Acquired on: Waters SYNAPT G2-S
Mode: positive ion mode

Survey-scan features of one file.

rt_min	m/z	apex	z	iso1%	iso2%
9.12	269.107	6.8e2	-	-	-
9.12	132.017	3.9e2	-	-	-
9.13	105.000	3.8e2	-	-	-
9.13	947.240	4.6e2	-	-	-
9.14	908.213	6.4e2	-	-	-
9.14	906.220	7.5e2	-	-	-
9.14	251.017	6.8e2	-	-	-
9.14	156.958	3.8e2	-	-	-
9.15	252.029	4.2e2	-	-	-
9.15	337.085	7.6e2	-	-	-
9.16	759.179	8.5e2	-	-	-
9.16	874.224	4.5e2	-	-	-
9.17	906.214	8.2e2	1	51	-
9.17	980.221	5.5e2	-	-	-
9.17	134.023	4.7e2	-	-	-
9.17	233.077	3.9e2	-	-	-
9.17	685.166	6.4e2	-	-	-
9.17	909.214	4.0e2	-	-	-
9.17	240.260	4.1e2	-	-	-
9.17	276.277	3.7e2	-	-	-
9.17	949.236	3.7e2	-	-	-
9.18	455.102	5.8e2	1	31	-
9.18	463.086	4.2e2	-	-	-
9.18	280.111	4.4e2	-	-	-
9.18	445.073	3.9e2	-	-	-
9.18	873.222	5.1e2	-	-	-
9.18	255.127	4.7e2	-	-	-
9.18	295.121	4.2e2	-	-	-
9.18	269.111	3.8e2	-	-	-
9.18	761.191	3.7e2	1	49	-
9.19	237.055	5.3e2	-	-	-
9.19	611.159	4.2e2	-	-	-
9.19	217.045	3.9e2	-	-	-
9.19	233.237	3.9e2	-	-	-
9.19	412.096	4.1e2	-	-	-
9.19	687.163	3.8e2	-	-	-
9.19	281.145	3.7e2	-	-	-
9.19	471.072	4.4e2	-	-	-
9.19	908.203	4.1e2	-	-	-
9.20	251.019	7.1e2	-	-	-
9.21	71.049	5.9e2	-	-	-
9.21	132.017	5.1e2	-	-	-
9.24	536.142	4.2e2	-	-	-
9.24	835.208	3.9e2	-	-	-
9.25	176.071	4.0e2	-	-	-
9.28	324.184	7.4e2	-	-	-
9.28	237.055	4.3e2	-	-	-
9.28	311.036	4.0e2	-	-	-
9.28	233.008	3.9e2	-	-	-
9.29	163.039	5.6e2	-	-	-
9.30	761.184	5.6e2	-	-	-
9.31	284.323	4.1e2	-	-	-
9.31	834.202	7.3e2	-	-	-
9.31	336.991	6.0e2	-	-	-
9.31	104.999	5.6e2	-	-	-
9.31	610.156	5.4e2	-	-	-
9.31	313.028	4.3e2	-	-	-
9.32	471.072	4.2e2	-	-	-
9.32	982.222	4.2e2	-	-	-
9.32	251.017	5.4e2	-	-	-
9.33	354.153	6.8e2	-	-	-
9.33	176.071	4.0e2	-	-	-
9.33	758.198	6.0e2	-	-	-
9.33	908.227	3.7e2	-	-	-
9.33	139.999	7.5e2	-	-	-
9.33	906.207	4.5e2	-	-	-
9.34	514.516	6.3e2	-	-	-
9.34	760.175	4.9e2	-	-	-
9.34	281.144	5.8e2	-	-	-
9.35	514.511	7.0e2	-	-	-
9.35	240.262	4.6e2	-	-	-
9.35	107.015	4.1e2	-	-	-
9.35	252.025	4.1e2	-	-	-
9.35	981.237	5.2e2	1	95	-
9.35	471.074	3.7e2	-	-	-
9.35	219.007	4.9e2	-	-	-
9.36	447.118	4.5e2	-	-	-
9.36	337.087	7.4e2	-	-	-
9.36	182.186	3.8e2	-	-	-
9.36	409.050	3.8e2	-	-	-
9.37	255.129	6.5e2	-	-	-
9.37	147.044	4.6e2	-	-	-
9.37	463.087	4.3e2	-	-	-
9.37	300.230	3.8e2	-	-	-
9.38	834.206	7.4e2	-	-	-
9.38	253.026	3.7e2	-	-	-
9.38	833.207	6.6e2	-	-	-
9.41	514.517	4.6e2	-	-	-
9.43	906.217	7.7e2	-	-	-
9.43	305.292	5.6e2	-	-	-
9.43	367.223	5.3e2	-	-	-
9.43	980.236	4.3e2	-	-	-
9.43	237.052	8.6e2	-	-	-
9.43	761.188	5.2e2	-	-	-
9.43	610.152	4.0e2	-	-	-
9.44	71.049	5.9e2	-	-	-
9.44	136.009	4.2e2	-	-	-
9.44	250.074	3.7e2	-	-	-
9.45	610.158	6.5e2	-	-	-
9.45	217.044	4.5e2	-	-	-
9.45	429.103	3.7e2	-	-	-
9.45	219.008	4.8e2	-	-	-
9.45	233.238	4.0e2	-	-	-
9.45	190.198	3.6e2	-	-	-
9.45	686.176	6.5e2	-	-	-
9.46	949.245	4.4e2	-	-	-
9.47	251.017	5.9e2	-	-	-
9.47	361.347	3.9e2	-	-	-
9.47	445.075	3.7e2	-	-	-
9.47	158.993	5.1e2	-	-	-
9.47	981.231	4.2e2	1	54	-
9.47	873.223	4.7e2	-	-	-
9.51	470.329	4.1e2	-	-	-
9.51	250.070	7.9e2	-	-	-
9.51	948.234	4.1e2	-	-	-
9.52	354.156	7.5e2	-	-	-
9.52	313.029	4.0e2	-	-	-
9.52	463.087	3.8e2	-	-	-
9.52	321.750	3.7e2	-	-	-
9.53	427.070	3.8e2	-	-	-
9.53	980.228	4.2e2	-	-	-
9.53	455.100	7.2e2	-	-	-
9.53	251.018	6.4e2	-	-	-
9.53	376.950	4.0e2	-	-	-
9.54	119.014	8.2e2	-	-	-
9.54	429.107	3.7e2	-	-	-
9.55	130.132	4.4e2	-	-	-
9.55	176.070	4.1e2	-	-	-
9.56	262.053	6.9e2	-	-	-
9.56	298.169	6.6e2	-	-	-
9.58	161.048	3.9e2	-	-	-
9.59	81.070	4.6e2	-	-	-
9.59	833.213	4.3e2	-	-	-
9.59	276.277	4.2e2	-	-	-
9.60	136.009	5.8e2	-	-	-
9.60	279.125	5.2e2	-	-	-
9.60	173.059	5.1e2	-	-	-
9.60	982.227	4.5e2	-	-	-
9.60	117.999	4.2e2	-	-	-
9.60	107.014	3.6e2	-	-	-
9.60	237.049	6.4e2	-	-	-
9.60	101.005	4.0e2	-	-	-
9.60	907.218	6.5e2	-	-	-
9.61	611.158	3.8e2	-	-	-
9.61	336.992	5.7e2	-	-	-
9.61	835.210	4.0e2	-	-	-
9.61	536.140	4.1e2	-	-	-
9.62	384.249	5.9e2	1	31	-
9.62	835.199	4.6e2	1	64	-
9.62	280.111	3.7e2	-	-	-
9.63	445.070	4.0e2	-	-	-
9.64	685.178	6.4e2	-	-	-
9.64	173.059	4.2e2	-	-	-
9.65	265.042	5.8e2	-	-	-
9.65	276.278	4.1e2	-	-	-
9.65	104.999	6.3e2	-	-	-
9.65	873.227	4.3e2	1	73	-
9.65	1021.257	4.1e2	-	-	-
9.65	107.014	3.8e2	-	-	-
9.65	515.513	3.8e2	-	-	-
9.66	471.073	5.5e2	-	-	-
9.66	250.071	5.2e2	-	-	-
9.66	182.186	3.8e2	-	-	-
9.67	295.122	5.1e2	-	-	-
9.67	834.199	7.6e2	-	-	-
9.67	214.249	4.0e2	-	-	-
9.68	281.144	4.9e2	-	-	-
9.68	1022.259	4.0e2	-	-	-
9.68	305.292	5.2e2	-	-	-
9.68	427.288	5.2e2	-	-	-
9.69	341.209	6.4e2	-	-	-
9.69	445.076	4.0e2	-	-	-
9.70	486.486	4.3e2	-	-	-
9.70	121.030	4.2e2	-	-	-
9.70	909.216	3.8e2	-	-	-
9.70	119.014	7.4e2	-	-	-
9.70	337.084	7.3e2	1	19	-
9.70	334.326	6.5e2	-	-	-
9.70	284.322	5.0e2	-	-	-
9.70	233.238	4.7e2	-	-	-
9.70	280.112	3.9e2	-	-	-
9.71	262.057	4.8e2	-	-	-
9.71	514.512	7.8e2	-	-	-
9.77	447.116	4.8e2	-	-	-
9.78	251.016	4.9e2	-	-	-
9.78	253.027	4.1e2	-	-	-
9.79	429.104	3.7e2	-	-	-
9.79	265.044	3.6e2	-	-	-
9.79	455.102	5.6e2	-	-	-
9.79	321.751	4.1e2	-	-	-
9.80	212.089	8.2e2	-	-	-
9.80	873.226	5.4e2	-	-	-
9.80	228.094	3.6e2	-	-	-
9.81	833.209	4.9e2	-	-	-
9.81	262.054	6.4e2	-	-	-
9.81	610.157	6.0e2	-	-	-
9.81	329.000	4.2e2	-	-	-
9.81	947.239	3.9e2	-	-	-
9.81	364.176	3.6e2	-	-	-
9.82	761.183	6.3e2	-	-	-
